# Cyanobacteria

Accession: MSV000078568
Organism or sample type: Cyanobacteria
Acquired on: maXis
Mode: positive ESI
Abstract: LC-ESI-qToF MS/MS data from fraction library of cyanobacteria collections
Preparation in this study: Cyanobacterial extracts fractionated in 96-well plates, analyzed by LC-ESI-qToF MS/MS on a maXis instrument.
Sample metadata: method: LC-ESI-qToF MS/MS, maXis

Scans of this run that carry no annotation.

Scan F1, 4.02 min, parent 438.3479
m/e	intensity
174.103	100
210.079	72
436.133	63
212.075	58
176.101	34
214.079	20
364.113	16
362.076	14
105.066	12
213.086	12
175.106	9
211.083	9
360.079	9
400.152	8
219.179	8
361.086	7
127.032	7
215.080	7
435.106	7
324.097	7
353.205	7
360.066	7

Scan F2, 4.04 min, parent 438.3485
m/e	intensity
436.133	100
210.079	84
174.103	50
212.077	49
176.100	17
211.083	12
175.105	11
213.077	7
400.153	6
364.079	5
362.075	5
364.111	4
324.117	4
401.112	4
157.057	4
403.161	4
214.074	4
177.106	3
404.159	3
360.081	3
435.117	3
256.097	3

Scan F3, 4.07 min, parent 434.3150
m/e	intensity
174.102	100
210.080	99
212.073	39
432.097	36
157.077	19
172.090	19
396.114	16
357.192	15
211.084	15
400.161	14
176.101	12
357.289	10
208.060	10
356.037	9
204.032	9
257.114	9
127.028	8
209.206	8
357.108	8
383.146	8
335.123	8
194.056	7

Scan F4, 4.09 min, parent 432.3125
m/e	intensity
210.078	100
430.089	27
174.101	25
170.071	22
208.058	20
351.187	18
105.070	18
212.075	18
358.059	17
172.087	16
267.080	15
357.204	15
206.043	15
396.113	14
152.809	14
331.994	13
207.055	12
394.143	12
327.243	12
352.181	12
244.143	11
365.172	11

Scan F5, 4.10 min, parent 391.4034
m/e	intensity
356.049	100
358.046	96
357.050	22
139.031	20
359.050	18
125.014	10
177.006	9
181.071	8
162.989	8
226.231	7
274.981	7
207.065	6
232.096	6
60.039	6
231.993	6
369.201	6
129.067	6
242.037	6
115.031	6
195.133	6
205.082	6
215.136	6

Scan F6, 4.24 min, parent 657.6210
m/e	intensity
628.854	100
525.253	91
549.244	89
585.268	80
565.246	78
584.262	76
597.189	73
249.165	69
357.191	69
523.612	67
639.275	67
325.199	66
344.793	62
441.154	62
619.880	62
373.244	61
611.280	61
651.366	60
629.333	58
365.166	56
237.143	55
345.092	55

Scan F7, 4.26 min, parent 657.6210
m/e	intensity
593.235	100
567.253	69
399.217	67
560.853	67
119.084	65
285.112	65
585.269	61
365.118	59
569.234	59
265.142	58
351.218	58
463.705	58
611.272	58
105.068	57
230.172	56
237.136	56
585.345	56
360.217	53
597.091	53
327.205	52
477.217	52
235.134	51

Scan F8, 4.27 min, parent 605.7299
m/e	intensity
314.207	100
313.169	15
315.209	13
335.031	8
333.035	8
578.113	7
178.037	7
229.128	7
310.043	7
167.050	6
205.119	6
602.154	6
213.080	6
295.202	6
314.943	6
336.924	6
144.076	6
579.798	6
233.048	5
359.134	5
263.124	5
511.174	5

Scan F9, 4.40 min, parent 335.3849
m/e	intensity
333.200	100
211.142	37
179.961	35
175.047	24
243.963	22
255.982	22
245.092	21
236.020	20
258.008	20
296.897	20
211.061	20
281.105	20
275.109	20
95.085	19
135.081	19
265.064	19
159.849	18
233.115	18
280.759	18
315.190	18
133.067	18
233.976	18

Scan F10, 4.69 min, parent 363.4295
m/e	intensity
235.126	100
333.202	89
317.207	55
209.082	52
131.088	46
166.128	46
185.085	45
230.054	43
278.891	43
117.071	43
158.965	43
241.133	43
272.114	43
113.012	42
290.178	42
184.033	41
220.929	39
282.986	39
129.026	38
141.068	38
232.183	38
269.210	38

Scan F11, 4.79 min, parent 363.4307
m/e	intensity
317.205	100
361.228	29
361.201	24
299.199	19
133.111	19
235.125	19
136.973	19
299.952	19
207.065	18
197.131	18
162.989	18
209.033	18
285.129	18
181.084	17
255.028	17
315.199	17
190.923	17
316.189	17
197.089	16
197.923	16
346.198	16
105.068	16

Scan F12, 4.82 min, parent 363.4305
m/e	intensity
317.206	100
361.233	98
299.192	76
345.239	76
236.022	60
195.114	49
328.919	45
226.951	41
154.895	38
275.129	38
285.217	36
291.158	36
301.143	36
192.833	35
316.166	35
324.098	35
127.032	35
211.139	35
308.168	35
207.073	33
322.138	33
361.063	33

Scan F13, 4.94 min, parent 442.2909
m/e	intensity
363.253	100
440.149	39
364.247	31
139.083	27
440.078	27
418.247	23
335.009	22
156.091	20
194.073	20
330.060	20
341.998	20
431.730	19
440.426	19
348.041	19
175.110	18
207.059	18
353.197	18
156.949	18
277.235	18
350.022	18
372.238	18
105.068	18

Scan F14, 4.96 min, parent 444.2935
m/e	intensity
442.068	100
193.013	12
363.246	10
410.119	9
406.095	9
112.953	8
269.871	8
115.012	7
357.203	7
383.703	7
139.079	7
163.108	7
149.135	7
305.064	7
312.160	7
214.124	7
147.110	7
259.208	7
429.269	7
184.128	6
315.233	6
324.087	6

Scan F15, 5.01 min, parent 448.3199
m/e	intensity
446.085	100
410.115	17
411.114	11
445.247	10
445.073	8
409.112	8
418.048	8
408.101	7
420.023	6
232.138	6
258.103	6
139.084	6
247.074	6
276.064	6
374.153	6
107.046	6
323.217	6
350.916	6
163.032	6
179.010	6
211.063	6
333.049	6

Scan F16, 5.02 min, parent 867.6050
m/e	intensity
444.068	100
446.088	86
448.094	70
442.062	48
443.063	26
445.074	24
447.080	19
408.114	19
449.102	19
440.056	16
410.114	15
412.127	14
450.094	13
372.131	13
451.088	10
444.150	10
409.112	9
411.117	8
555.208	7
335.071	7
321.838	6
109.100	6

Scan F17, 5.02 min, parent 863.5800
m/e	intensity
442.064	100
444.070	88
446.086	62
440.054	53
445.075	25
441.057	22
448.096	22
443.065	18
408.106	10
449.086	9
446.262	7
447.088	7
410.112	7
406.092	6
372.136	6
385.224	6
374.146	6
409.108	5
533.097	5
163.116	4
296.917	4
412.120	4

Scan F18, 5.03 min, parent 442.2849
m/e	intensity
440.056	100
383.216	18
363.247	17
406.100	8
363.129	7
340.100	7
384.220	7
365.112	7
410.115	6
440.131	6
408.113	6
369.100	5
439.324	5
213.063	5
184.059	5
372.131	5
351.195	5
247.087	5
281.135	5
364.252	5
216.053	5
400.315	5

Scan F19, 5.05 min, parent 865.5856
m/e	intensity
444.072	100
442.060	66
446.082	64
448.095	35
445.072	32
443.068	26
440.054	26
441.057	19
447.087	18
410.120	18
408.109	17
450.096	10
372.132	9
449.096	9
409.110	8
451.100	8
373.135	6
374.142	6
413.123	5
375.148	5
317.065	4
372.065	4

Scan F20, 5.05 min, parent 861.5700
m/e	intensity
442.061	100
440.056	91
444.073	87
446.085	34
443.063	24
445.075	24
441.057	21
448.091	16
408.109	15
447.088	11
410.117	8
406.088	7
372.130	5
409.113	5
259.275	4
370.121	4
430.148	4
442.137	3
374.157	3
439.475	3
407.102	3
445.196	3

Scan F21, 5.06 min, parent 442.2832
m/e	intensity
440.055	100
383.219	19
408.106	8
323.198	6
363.248	6
365.112	5
336.101	3
384.221	3
371.697	3
372.130	3
329.139	3
326.902	3
375.759	3
366.734	2
159.033	2
129.029	2
307.160	2
401.172	2
256.215	2
362.244	2
275.010	2
249.184	2

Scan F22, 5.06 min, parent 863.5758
m/e	intensity
442.060	100
444.073	99
440.055	67
446.083	63
443.061	41
448.094	27
445.076	26
408.103	23
441.057	19
447.080	15
410.110	9
406.089	6
409.106	6
374.130	5
444.243	5
373.138	5
450.087	5
372.135	4
379.378	4
407.119	4
441.258	4
383.219	4

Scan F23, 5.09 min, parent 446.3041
m/e	intensity
444.063	100
408.108	20
383.215	19
443.051	14
384.223	13
229.070	10
444.239	9
294.171	9
443.234	9
328.104	9
385.171	9
120.079	8
252.120	8
369.154	8
400.037	8
402.237	8
315.077	8
351.009	8
411.106	8
227.052	8
157.043	7
369.123	7

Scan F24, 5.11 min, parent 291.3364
m/e	intensity
215.110	100
221.101	98
213.071	95
215.078	95
210.140	93
273.219	93
209.152	91
148.831	84
166.103	84
179.146	84
218.097	81
118.939	79
147.079	77
165.127	77
230.003	77
289.077	77
211.061	75
237.128	75
269.074	75
78.974	74
157.089	74
193.042	74

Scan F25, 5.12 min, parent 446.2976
m/e	intensity
444.056	100
443.058	11
385.173	10
211.062	10
443.242	9
408.117	9
121.104	9
259.115	8
101.015	8
343.188	8
424.850	7
289.078	7
324.195	7
158.056	6
384.215	6
120.090	6
218.088	6
403.187	6
343.221	6
381.163	6
283.027	6
365.107	6

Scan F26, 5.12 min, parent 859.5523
m/e	intensity
440.055	100
442.054	80
441.057	28
444.057	24
443.057	19
445.055	7
446.064	4
441.226	3
443.779	2
206.107	2
271.137	2
353.261	2
372.138	2
441.111	2
441.969	2
438.208	2
442.175	2
633.293	2
440.833	2
479.032	2
219.159	2
435.804	2

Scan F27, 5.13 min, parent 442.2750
m/e	intensity
440.054	100
307.155	4
363.117	3
383.213	3
216.076	3
410.101	2
139.084	2
343.177	2
440.291	2
346.087	2
266.144	2
375.205	2
430.978	2
187.129	2
203.064	2
377.156	2
343.223	2
339.834	2
345.233	2
384.101	2
440.723	2
216.157	2

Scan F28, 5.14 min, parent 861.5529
m/e	intensity
440.055	100
442.055	96
444.060	47
443.059	23
441.058	22
445.057	17
446.092	13
446.064	12
448.104	8
440.118	6
408.103	5
441.108	5
175.070	5
447.121	4
531.509	4
724.443	4
128.952	4
454.111	4
451.224	4
180.071	4
372.134	4
410.120	4

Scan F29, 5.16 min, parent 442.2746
m/e	intensity
440.055	100
383.215	12
375.213	12
440.122	10
412.103	9
131.075	8
398.236	8
374.075	8
119.087	7
179.066	7
385.172	7
157.074	7
397.149	7
295.233	7
346.255	6
317.906	6
360.191	6
411.386	6
413.225	6
132.061	6
146.108	6
439.195	6

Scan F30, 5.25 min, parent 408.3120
m/e	intensity
372.130	100
309.202	95
211.058	59
310.202	58
139.087	57
325.168	46
366.144	42
181.056	41
334.066	41
286.108	40
331.188	40
115.054	36
343.225	36
87.895	35
171.112	35
139.024	34
257.050	34
251.128	33
372.226	33
119.080	32
232.069	32
303.873	32

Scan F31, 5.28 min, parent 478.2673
m/e	intensity
476.031	100
307.097	12
476.233	11
358.663	11
225.992	10
239.034	10
251.144	10
445.187	10
214.186	10
404.995	10
253.198	9
282.917	9
475.364	9
211.075	9
366.952	9
406.137	9
401.216	9
443.052	9
173.969	9
181.058	9
265.162	9
446.095	9

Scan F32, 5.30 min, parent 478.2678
m/e	intensity
476.033	100
440.052	12
410.105	9
442.049	7
444.078	6
476.251	5
476.118	5
127.029	5
412.817	4
446.086	4
476.169	4
133.977	4
351.192	4
324.896	4
282.973	4
435.085	4
283.208	4
342.116	3
313.001	3
104.059	3
150.023	3
338.907	3

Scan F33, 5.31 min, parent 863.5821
m/e	intensity
478.028	100
476.030	81
480.025	52
408.109	44
410.105	29
479.033	20
477.034	20
409.111	17
411.111	13
440.054	11
482.054	9
482.020	7
374.137	7
412.119	6
442.051	6
405.071	5
456.943	5
246.115	5
747.008	5
481.029	5
195.125	4
372.133	4

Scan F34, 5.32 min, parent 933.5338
m/e	intensity
478.028	100
476.033	56
480.026	54
479.033	22
477.036	19
481.032	15
440.063	10
441.057	9
482.030	7
442.054	7
444.057	6
556.043	6
322.142	5
422.171	5
436.855	5
136.077	5
483.870	5
343.147	5
481.208	5
410.112	5
450.142	5
693.929	4

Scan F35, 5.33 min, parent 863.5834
m/e	intensity
478.028	100
476.032	66
408.108	59
410.105	47
480.026	45
477.033	28
479.030	18
409.110	15
440.053	15
372.128	10
482.024	10
411.107	7
412.106	7
414.135	6
481.025	6
483.038	5
444.052	4
442.049	4
406.133	4
374.123	4
373.134	4
406.080	4

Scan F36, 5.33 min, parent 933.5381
m/e	intensity
478.028	100
476.032	53
480.026	37
479.030	25
477.033	16
481.030	9
440.051	7
444.049	7
442.051	6
484.060	5
482.021	4
441.067	4
320.889	4
375.805	3
409.307	3
165.091	3
406.859	3
857.871	3
483.033	3
427.404	3
811.576	3
408.107	3

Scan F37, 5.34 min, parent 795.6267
m/e	intensity
408.110	100
410.108	73
409.112	30
412.104	23
411.108	12
372.130	11
373.132	6
374.130	6
476.024	6
478.040	5
337.202	5
341.233	4
526.749	4
206.047	4
412.142	4
653.118	4
284.746	4
407.835	4
388.202	4
343.175	4
347.221	4
747.997	3

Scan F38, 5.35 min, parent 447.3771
m/e	intensity
445.153	100
139.085	87
445.099	18
226.953	14
414.014	12
110.056	9
150.089	9
114.019	9
137.067	8
137.025	8
140.087	8
365.147	8
119.093	8
122.071	8
235.137	8
370.091	8
393.201	8
105.070	7
166.118	7
395.152	7
313.116	7
180.982	7

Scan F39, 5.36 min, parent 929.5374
m/e	intensity
476.031	100
478.027	85
477.034	34
480.026	34
479.028	23
481.026	10
440.052	5
444.052	3
482.028	3
305.106	2
442.049	2
714.744	2
759.414	2
226.890	2
366.722	2
410.112	2
433.194	2
465.008	2
341.145	2
419.033	2
476.148	2
743.899	2

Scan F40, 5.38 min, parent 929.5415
m/e	intensity
476.030	100
478.027	95
480.025	35
477.034	28
479.030	18
442.055	13
440.059	12
511.251	9
537.230	9
477.135	9
482.041	9
552.155	9
478.160	8
238.972	8
180.073	8
810.889	8
336.212	7
481.203	7
805.183	7
156.979	7
158.960	7
412.852	7

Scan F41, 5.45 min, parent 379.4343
m/e	intensity
377.229	100
361.230	52
191.100	48
305.176	45
353.198	44
347.215	39
235.128	34
223.128	34
344.656	34
341.202	33
297.260	29
299.973	29
209.128	29
181.103	28
194.126	27
349.110	27
267.174	27
377.168	26
147.946	26
308.934	26
317.171	26
345.125	26

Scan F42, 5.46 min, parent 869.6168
m/e	intensity
448.108	100
450.112	81
446.097	54
452.112	35
449.111	27
412.135	26
482.062	20
410.126	19
414.134	19
447.097	17
484.065	14
442.054	14
440.054	13
451.113	13
415.142	11
413.153	10
443.055	9
481.065	9
416.139	9
444.049	8
480.059	7
486.063	6

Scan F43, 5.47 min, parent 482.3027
m/e	intensity
480.062	100
446.090	28
408.106	22
448.079	20
442.053	19
444.084	15
410.104	14
445.091	12
159.113	11
388.932	11
479.026	11
114.920	10
245.731	10
287.230	10
370.221	10
478.801	10
430.197	10
476.709	10
404.182	9
124.073	9
297.075	9
444.213	9

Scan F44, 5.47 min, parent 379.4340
m/e	intensity
305.170	100
362.240	48
361.235	38
250.945	37
239.936	31
239.021	30
349.107	29
304.164	27
194.012	27
223.120	27
363.343	27
259.791	26
364.208	26
236.206	26
250.076	26
168.039	25
295.154	25
301.201	25
237.149	24
261.146	24
306.174	24
314.177	24

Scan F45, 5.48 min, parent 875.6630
m/e	intensity
450.110	100
448.105	95
446.099	68
412.129	39
452.110	37
451.115	35
414.134	34
449.103	30
410.126	20
447.102	17
411.124	13
413.135	12
453.108	10
415.141	9
454.096	7
440.056	6
226.950	6
455.118	6
583.565	6
417.146	5
449.176	5
441.057	5

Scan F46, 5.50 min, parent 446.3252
m/e	intensity
410.125	100
412.129	59
444.049	49
414.136	15
411.127	12
413.134	8
443.062	7
371.134	6
374.159	6
222.022	5
392.109	4
335.195	3
333.169	3
443.247	3
156.063	3
383.212	3
438.153	3
410.191	3
389.128	3
157.042	3
263.712	3
369.005	3

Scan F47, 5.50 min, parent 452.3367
m/e	intensity
450.111	100
422.021	50
424.017	32
414.131	30
234.045	25
449.113	20
412.131	19
193.018	16
362.987	16
194.020	14
415.145	13
139.029	13
158.973	9
229.080	9
201.045	9
243.056	9
235.003	8
423.027	8
413.138	8
416.135	8
380.014	7
287.087	7

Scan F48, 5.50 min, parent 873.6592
m/e	intensity
448.106	100
450.109	75
446.100	64
412.129	30
447.104	28
452.108	26
410.125	23
451.112	21
414.136	15
449.109	14
413.137	10
415.136	7
416.136	6
411.128	6
454.107	4
453.107	4
444.058	3
445.054	3
444.093	3
480.018	2
446.212	2
446.050	2

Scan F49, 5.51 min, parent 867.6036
m/e	intensity
446.101	100
448.105	73
410.125	32
450.107	22
412.130	20
447.102	18
449.109	13
440.054	12
451.110	12
442.054	12
452.105	8
414.139	8
411.123	6
444.047	4
413.127	4
484.055	4
444.077	4
480.063	4
482.058	4
408.104	3
443.047	3
441.059	3

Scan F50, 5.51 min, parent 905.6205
m/e	intensity
448.105	100
446.098	53
450.110	52
478.028	45
480.028	44
482.059	40
480.059	33
410.123	28
447.103	26
484.059	24
412.131	22
414.133	16
476.028	15
449.110	15
481.061	14
452.108	13
451.111	12
479.028	12
477.030	9
413.125	8
411.124	8
483.060	7

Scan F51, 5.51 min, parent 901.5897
m/e	intensity
446.101	100
448.104	99
478.028	88
410.123	70
476.031	64
450.112	58
480.058	42
480.026	38
482.058	35
412.126	32
449.107	21
479.033	19
447.105	19
442.053	16
477.033	15
481.029	14
484.061	13
452.113	12
411.127	11
440.060	11
444.048	9
414.139	9

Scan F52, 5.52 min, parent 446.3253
m/e	intensity
410.126	100
412.128	38
411.127	25
413.130	13
444.048	9
414.132	7
381.205	2
398.042	2

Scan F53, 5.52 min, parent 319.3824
m/e	intensity
301.211	100
242.284	69
317.213	46
275.199	41
255.111	31
125.095	30
243.286	29
205.117	27
215.986	27
261.021	27
258.152	26
213.127	26
106.072	25
161.097	25
223.127	25
281.192	25
111.039	24
183.112	24
187.075	23
224.982	23
258.126	23
291.906	23

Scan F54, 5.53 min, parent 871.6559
m/e	intensity
448.102	100
446.101	97
410.125	54
450.105	27
412.128	23
447.106	22
411.128	17
449.105	17
414.131	12
413.127	9
451.109	7
452.107	6
444.067	2
416.127	2
442.054	2
440.058	2
478.028	2
376.148	2
415.139	2
482.062	2
480.028	2
418.066	1

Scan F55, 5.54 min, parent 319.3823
m/e	intensity
301.211	100
302.211	17
317.205	16
242.281	16
299.199	11
243.286	10
275.202	10
135.113	9
303.183	8
303.221	8
186.101	8
181.028	7
234.052	7
181.087	7
221.148	7
302.965	7
160.842	7
173.096	7
299.312	7
300.208	7
173.128	7
289.710	7

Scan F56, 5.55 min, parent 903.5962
m/e	intensity
478.028	100
448.101	94
446.101	72
480.026	47
410.124	44
476.030	43
450.100	30
447.103	26
449.104	23
412.122	23
482.058	20
479.033	16
411.128	10
477.034	9
452.105	8
451.105	8
482.024	7
413.124	7
414.126	6
481.031	6
440.053	6
442.054	6

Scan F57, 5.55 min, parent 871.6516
m/e	intensity
446.101	100
448.099	100
410.125	45
412.123	36
450.100	35
449.103	24
447.106	24
411.127	12
413.124	8
451.097	6
414.123	6
452.100	5
478.027	3
411.007	2
376.144	2
454.039	2
374.148	2
444.069	2
248.026	2
277.007	2
341.097	2
293.796	2

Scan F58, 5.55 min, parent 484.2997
m/e	intensity
482.028	100
482.057	94
481.030	47
446.080	21
139.086	15
481.126	13
445.046	12
448.084	11
482.362	11
409.143	10
482.224	10
408.104	9
129.069	9
236.020	9
446.038	9
255.054	8
315.049	8
424.193	8
193.071	8
405.728	8
182.055	7
403.167	7

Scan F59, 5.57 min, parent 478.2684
m/e	intensity
476.033	100
440.053	7
442.051	6
444.052	2
441.055	1

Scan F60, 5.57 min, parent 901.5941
m/e	intensity
446.101	100
448.099	73
476.031	72
478.028	70
480.026	39
410.124	27
479.033	21
450.098	21
412.122	21
449.102	16
447.104	16
477.035	13
442.051	11
481.031	8
411.129	8
413.128	7
440.054	6
482.027	5
444.071	5
414.126	3
374.148	3
445.083	3

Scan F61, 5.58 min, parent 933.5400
m/e	intensity
478.029	100
476.031	53
480.026	45
479.032	20
477.034	15
482.021	10
481.028	9
442.052	7
440.053	5
444.050	2
483.024	1
441.056	1
443.058	1

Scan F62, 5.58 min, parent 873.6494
m/e	intensity
448.100	100
450.099	60
446.098	58
412.125	34
410.125	33
454.046	28
414.133	20
451.105	20
447.086	19
449.096	18
444.068	16
413.124	15
411.118	15
422.072	14
426.117	14
420.088	14
478.030	14
417.232	14
446.161	14
416.136	13
476.026	13
422.014	12

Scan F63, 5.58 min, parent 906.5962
m/e	intensity
480.025	100
478.028	67
448.101	54
479.029	39
450.097	37
454.052	32
481.030	32
482.024	32
410.123	23
446.098	19
412.125	19
447.106	18
449.105	18
476.030	16
413.126	15
414.118	15
452.100	12
422.019	11
451.099	10
458.046	10
456.048	9
374.146	8
